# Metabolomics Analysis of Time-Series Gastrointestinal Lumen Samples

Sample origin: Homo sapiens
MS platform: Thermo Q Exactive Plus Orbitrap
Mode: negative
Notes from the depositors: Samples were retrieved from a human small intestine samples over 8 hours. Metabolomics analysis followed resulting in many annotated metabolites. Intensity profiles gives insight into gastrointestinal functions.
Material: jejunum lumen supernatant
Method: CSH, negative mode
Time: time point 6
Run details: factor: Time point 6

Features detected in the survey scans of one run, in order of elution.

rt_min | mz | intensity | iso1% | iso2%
0.46 | 242.1746 | 2.0e5 | - | -
0.46 | 249.0390 | 1.1e5 | - | -
0.47 | 580.2903 | 4.1e5 | - | -
0.47 | 229.0493 | 3.8e5 | - | -
0.47 | 167.0333 | 2.3e5 | - | -
0.47 | 554.3124 | 1.9e5 | - | -
0.48 | 126.9995 | 6.4e5 | - | -
0.48 | 506.3459 | 4.1e5 | - | -
0.48 | 135.0433 | 2.5e5 | - | -
0.48 | 144.0437 | 2.2e5 | - | -
0.48 | 304.2106 | 2.0e5 | - | -
0.48 | 365.0496 | 9.6e4 | - | -
0.48 | 151.0383 | 8.9e4 | - | -
0.48 | 315.1351 | 4.2e5 | - | -
0.48 | 509.3092 | 2.7e5 | - | -
0.48 | 373.0096 | 6.8e4 | - | -
0.49 | 208.9842 | 3.4e5 | - | -
0.50 | 315.0496 | 2.6e5 | - | -
0.50 | 147.9447 | 1.0e5 | - | -
0.50 | 140.9846 | 9.5e4 | - | -
0.51 | 233.0400 | 1.5e5 | - | -
0.51 | 118.0281 | 9.8e4 | - | -
0.51 | 281.2472 | 9.1e4 | - | -
0.52 | 176.9476 | 5.7e5 | - | -
0.52 | 311.2212 | 4.0e5 | - | -
0.53 | 212.9259 | 2.3e5 | - | -
0.53 | 325.0467 | 1.3e5 | - | -
0.53 | 254.0141 | 9.2e4 | - | -
0.53 | 143.1060 | 1.9e5 | - | -
0.54 | 213.0209 | 1.3e5 | - | -
0.55 | 375.2401 | 4.3e5 | - | -
0.55 | 329.0837 | 3.5e5 | - | -
0.55 | 540.3348 | 2.1e5 | - | -
0.55 | 402.2588 | 1.9e5 | - | -
0.55 | 148.1114 | 1.3e5 | - | -
0.55 | 319.1895 | 8.9e4 | - | -
0.56 | 249.1482 | 2.7e5 | - | -
0.56 | 139.0052 | 2.1e5 | - | -
0.56 | 175.9515 | 1.3e5 | - | -
0.56 | 215.0667 | 6.7e4 | - | -
